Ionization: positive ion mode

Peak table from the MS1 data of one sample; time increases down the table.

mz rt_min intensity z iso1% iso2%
586.525 14.90 1.9e1 - - -
543.203 14.91 4.5e1 - - -
674.654 14.91 1.9e1 - - -
650.638 14.92 2.0e1 - - -
565.553 14.92 1.9e1 - - -
312.257 14.92 1.9e1 - - -
580.572 14.93 3.6e1 - - -
568.575 14.93 3.0e1 - - -
271.095 14.93 2.9e1 - - -
526.527 14.93 2.1e1 - - -
485.282 14.93 4.5e1 - - -
534.499 14.93 3.2e1 - - -
304.972 14.93 2.9e1 - - -
482.468 14.93 2.2e1 - - -
354.336 14.94 7.2e1 1 34 -
590.554 14.94 2.8e1 - - -
618.590 14.94 2.4e1 - - -
243.887 14.95 7.4e1 - - -
284.909 14.95 4.5e1 - - -
186.981 14.95 4.2e1 - - -
564.547 14.95 3.1e1 - - -
651.657 14.95 1.9e1 - - -
302.980 14.96 5.7e1 1 14 -
599.417 14.96 4.3e1 - - -
144.980 14.96 3.0e1 - - -
532.488 14.96 3.0e1 - - -
512.508 14.96 2.4e1 - - -
565.540 14.96 2.2e1 - - -
354.332 14.97 8.0e1 1 31 -
989.536 14.97 2.6e1 - - -
527.234 14.97 2.5e1 - - -
632.599 14.97 2.4e1 - - -
617.416 14.97 2.1e1 - - -
429.271 14.97 2.0e1 - - -
245.879 14.98 3.7e1 - - -
518.466 14.98 2.9e1 - - -
615.394 14.98 2.3e1 - - -
335.165 14.98 2.1e1 - - -
690.696 14.98 1.9e1 - - -
609.610 14.98 1.8e1 - - -
314.274 14.99 5.8e1 - - -
336.326 14.99 4.9e1 - - -
263.238 14.99 3.4e1 - - -
790.521 14.99 2.9e1 - - -
524.507 14.99 2.8e1 - - -
341.162 14.99 2.4e1 - - -
595.598 14.99 2.1e1 - - -
561.525 14.99 1.9e1 - - -
599.403 15.00 3.7e1 - - -
634.623 15.00 3.1e1 1 55 -
540.545 15.00 3.1e1 1 45 -
650.645 15.00 2.4e1 - - -
639.406 15.00 2.1e1 - - -
553.552 15.00 1.9e1 - - -
736.466 15.01 7.9e1 - - -
829.503 15.01 5.2e1 1 61 35
606.583 15.01 2.8e1 - - -
117.962 15.01 1.9e1 - - -
538.536 15.02 3.5e1 - - -
536.516 15.02 3.4e1 - - -
223.990 15.02 3.3e1 - - -
564.538 15.02 3.3e1 - - -
560.508 15.02 2.9e1 - - -
271.091 15.02 2.7e1 - - -
186.978 15.03 4.9e1 - - -
142.990 15.04 4.0e1 - - -
590.557 15.04 3.7e1 - - -
967.545 15.04 2.1e1 - - -
976.553 15.04 1.9e1 - - -
511.503 15.04 1.8e1 - - -
506.465 15.04 2.9e1 - - -
616.567 15.04 2.5e1 - - -
539.530 15.04 2.0e1 - - -
652.675 15.04 1.9e1 - - -
577.552 15.04 1.9e1 - - -
609.261 15.05 2.2e1 - - -
668.604 15.05 2.2e1 - - -
480.454 15.05 2.2e1 - - -
658.626 15.05 2.2e1 - - -
509.482 15.05 2.1e1 - - -
638.648 15.05 1.9e1 - - -
582.218 15.05 1.8e1 - - -
543.196 15.06 6.1e1 - - -
533.424 15.06 4.7e1 - - -
737.469 15.06 2.8e1 - - -
730.512 15.06 2.7e1 - - -
643.247 15.06 2.7e1 - - -
713.475 15.06 2.5e1 - - -
245.883 15.07 4.5e1 - - -
284.914 15.07 4.2e1 - - -
578.560 15.07 3.8e1 - - -
610.618 15.07 2.9e1 - - -
622.269 15.07 2.5e1 - - -
586.528 15.07 2.4e1 - - -
664.668 15.07 2.3e1 - - -
522.501 15.08 4.2e1 - - -
548.515 15.08 4.1e1 - - -
524.505 15.08 3.3e1 - - -
579.571 15.08 2.0e1 - - -
734.465 15.08 2.0e1 - - -
286.904 15.08 1.9e1 - - -
733.433 15.09 3.9e1 - - -
634.616 15.09 3.5e1 - - -
138.981 15.09 3.4e1 - - -
510.504 15.09 3.4e1 - - -
482.473 15.09 2.5e1 - - -
690.683 15.09 2.1e1 - - -
448.257 15.09 1.9e1 - - -
975.559 15.09 6.2e1 1 57 21
146.982 15.09 2.3e1 - - -
678.670 15.09 2.1e1 - - -
661.630 15.09 2.0e1 - - -
543.201 15.10 5.0e1 - - -
733.446 15.10 4.2e1 - - -
144.984 15.10 3.9e1 - - -
624.630 15.10 3.4e1 - - -
636.643 15.10 2.7e1 - - -
650.668 15.10 2.5e1 - - -
616.579 15.10 2.4e1 - - -
633.608 15.10 2.0e1 - - -
594.584 15.11 3.5e1 - - -
582.590 15.11 3.1e1 - - -
468.458 15.11 2.0e1 - - -
628.577 15.11 1.9e1 - - -
614.555 15.11 1.8e1 - - -
314.274 15.12 6.2e1 - - -
186.983 15.12 4.7e1 - - -
117.962 15.12 3.4e1 - - -
660.639 15.12 3.0e1 - - -
138.977 15.12 2.9e1 - - -
991.544 15.12 2.3e1 1 78 -
572.512 15.12 2.1e1 - - -
554.561 15.13 3.2e1 - - -
554.417 15.13 2.9e1 - - -
672.636 15.13 2.3e1 - - -
544.199 15.13 2.2e1 - - -
593.579 15.13 2.1e1 - - -
527.227 15.13 1.9e1 - - -
678.465 15.14 3.5e1 - - -
508.477 15.14 3.3e1 - - -
496.487 15.14 3.2e1 - - -
498.503 15.14 2.6e1 - - -
156.992 15.14 2.4e1 - - -
577.544 15.14 2.2e1 - - -
682.148 15.14 2.0e1 - - -
536.517 15.15 5.0e1 - - -
559.378 15.15 3.6e1 - - -
646.617 15.15 2.7e1 - - -
630.601 15.15 2.4e1 - - -
542.207 15.15 4.3e1 - - -
550.531 15.15 3.9e1 - - -
566.547 15.15 3.6e1 - - -
596.612 15.15 3.1e1 - - -
688.660 15.15 2.3e1 - - -
629.180 15.15 2.0e1 - - -
182.963 15.16 6.3e1 - - -
186.980 15.16 5.9e1 - - -
114.015 15.16 3.0e1 - - -
509.281 15.16 2.1e1 - - -
530.462 15.16 1.9e1 - - -
617.424 15.17 5.1e1 - - -
548.522 15.17 4.1e1 - - -
485.284 15.17 3.9e1 - - -
633.408 15.17 3.5e1 - - -
636.634 15.17 3.3e1 - - -
580.211 15.17 2.3e1 - - -
600.413 15.18 4.1e1 - - -
650.657 15.18 2.8e1 - - -
615.396 15.18 2.3e1 - - -
537.520 15.18 2.2e1 - - -
115.965 15.19 6.6e1 - - -
515.355 15.19 5.7e1 - - -
314.279 15.19 5.1e1 - - -
594.594 15.19 4.7e1 - - -
223.988 15.19 4.6e1 - - -
516.348 15.19 2.4e1 - - -
110.018 15.19 2.2e1 - - -
648.630 15.20 3.6e1 - - -
636.415 15.20 2.7e1 - - -
662.642 15.20 2.6e1 - - -
660.634 15.20 2.5e1 - - -
616.407 15.20 2.5e1 - - -
498.498 15.20 2.3e1 - - -
658.619 15.20 2.2e1 - - -
614.573 15.20 2.1e1 - - -
510.500 15.20 4.6e1 - - -
304.971 15.20 2.5e1 - - -
579.560 15.20 2.4e1 - - -
678.695 15.20 2.3e1 - - -
114.012 15.20 2.3e1 - - -
100.011 15.21 5.9e1 - - -
145.957 15.21 5.2e1 - - -
618.591 15.21 3.6e1 - - -
560.518 15.21 3.3e1 - - -
482.464 15.21 2.9e1 - - -
572.517 15.21 2.8e1 - - -
313.903 15.21 2.5e1 - - -
595.611 15.21 2.4e1 - - -
286.905 15.21 1.9e1 - - -
927.231 15.21 1.9e1 - - -
